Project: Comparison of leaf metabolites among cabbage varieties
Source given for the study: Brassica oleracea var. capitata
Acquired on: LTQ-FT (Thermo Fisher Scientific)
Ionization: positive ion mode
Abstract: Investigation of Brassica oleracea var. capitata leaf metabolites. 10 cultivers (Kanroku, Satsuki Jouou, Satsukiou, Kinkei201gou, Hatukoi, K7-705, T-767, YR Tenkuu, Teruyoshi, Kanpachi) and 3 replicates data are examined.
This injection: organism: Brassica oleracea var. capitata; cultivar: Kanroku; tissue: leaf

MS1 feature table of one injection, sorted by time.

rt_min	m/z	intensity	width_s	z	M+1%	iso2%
55.61	625.252	8.6e3	17	-	-	-
55.61	267.945	8.0e3	11	-	-	-
55.71	312.998	2.7e4	13	-	-	-
55.74	626.345	1.2e4	36	-	-	-
55.74	1103.614	7.3e3	13	-	-	-
55.74	540.927	6.8e3	11	-	-	-
55.74	1114.973	6.5e3	11	-	-	-
55.74	625.298	6.1e3	8	-	-	-
55.76	378.030	8.2e3	9	-	-	-
55.82	376.033	1.4e4	11	-	-	-
55.82	306.980	7.2e3	9	-	-	-
55.84	380.032	3.8e4	39	-	-	-
55.84	312.998	3.4e4	14	-	-	-
55.84	307.989	2.3e4	14	-	-	-
55.84	1115.024	8.0e3	11	-	-	-
55.95	309.986	1.4e4	6	-	-	-
55.95	540.623	1.0e4	16	3	49	-
55.95	1218.519	7.8e3	20	-	-	-
55.97	267.951	4.5e4	5	-	-	-
55.97	269.948	1.6e4	25	-	-	-
56.00	546.278	6.2e3	16	-	-	-
56.03	497.747	9.3e3	12	-	-	-
56.08	818.898	1.8e4	12	-	-	-
56.08	818.367	1.4e4	14	-	-	-
56.08	1123.052	7.6e3	27	-	-	-
56.08	1125.545	7.3e3	45	-	-	-
56.08	1219.522	6.2e3	11	-	-	-
56.21	609.229	2.0e4	13	-	-	-
56.21	1102.636	1.8e4	68	-	-	-
56.21	1114.523	7.2e3	16	2	99	-
56.21	553.262	6.5e3	13	-	-	-
56.27	609.219	9.5e3	22	-	-	-
56.29	541.282	3.0e4	19	-	-	-
56.29	379.038	1.7e4	6	-	-	-
56.29	378.029	1.5e4	8	-	-	-
56.29	818.900	1.5e4	5	-	-	-
56.29	310.994	1.4e4	13	-	-	-
56.29	818.873	1.1e4	9	-	-	-
56.29	819.917	1.0e4	22	-	-	-
56.29	265.949	9.6e3	8	-	-	-
56.29	1116.556	9.4e3	11	-	-	-
56.29	1118.691	9.0e3	30	-	-	-
56.29	310.061	6.6e3	8	-	-	-
56.32	1124.654	1.8e4	25	-	-	-
56.32	1124.724	1.5e4	60	-	-	-
56.32	835.413	1.2e4	18	-	-	-
56.32	1361.717	1.0e4	16	-	-	-
56.32	535.272	9.7e3	14	-	-	-
56.32	540.597	9.0e3	17	-	-	-
56.32	376.031	6.5e3	14	-	-	-
56.37	810.339	5.0e4	24	2	81	-
56.37	307.989	2.1e4	19	-	-	-
56.37	309.986	1.7e4	22	-	-	-
56.37	1361.219	1.3e4	22	1	43	-
56.37	810.303	8.9e3	18	2	78	-
56.37	1218.522	8.7e3	38	-	-	-
56.37	829.893	8.7e3	19	-	-	-
56.45	310.994	1.4e4	11	-	-	-
56.45	540.931	6.4e3	10	-	-	-
56.50	269.948	1.6e4	22	-	-	-
56.50	309.000	1.2e4	11	-	-	-
56.50	819.400	6.3e3	19	-	-	-
56.53	307.989	1.6e4	9	-	-	-
56.53	312.000	9.3e3	35	-	-	-
56.53	541.615	8.3e3	12	-	-	-
56.55	236.184	4.4e4	8	-	-	-
56.55	223.540	7.6e3	11	-	-	-
56.61	609.230	1.3e4	16	-	-	-
56.61	611.267	6.4e3	44	-	-	-
56.61	1369.265	6.1e3	12	-	-	-
56.63	810.339	5.1e4	12	2	84	-
56.63	380.032	4.0e4	19	-	-	-
56.63	312.998	3.9e4	19	-	-	-
56.63	377.042	2.5e4	36	-	-	-
56.63	269.948	2.1e4	11	-	-	-
56.63	1080.892	1.8e4	11	-	-	-
56.63	313.992	1.8e4	19	-	-	-
56.63	1362.770	1.8e4	33	-	-	-
56.63	534.937	1.8e4	14	-	-	-
56.63	309.986	1.7e4	11	-	-	-
56.63	570.827	1.3e4	30	-	-	-
56.63	835.413	1.2e4	14	-	-	-
56.63	626.345	1.2e4	16	-	-	-
56.63	829.392	1.1e4	22	-	-	-
56.63	1217.519	1.1e4	14	-	-	-
56.63	611.300	8.5e3	85	-	-	-
56.63	1360.717	7.6e3	12	-	-	-
56.66	309.001	1.2e4	9	-	-	-
56.66	1080.220	8.7e3	19	-	-	-
56.66	818.437	6.3e3	13	-	-	-
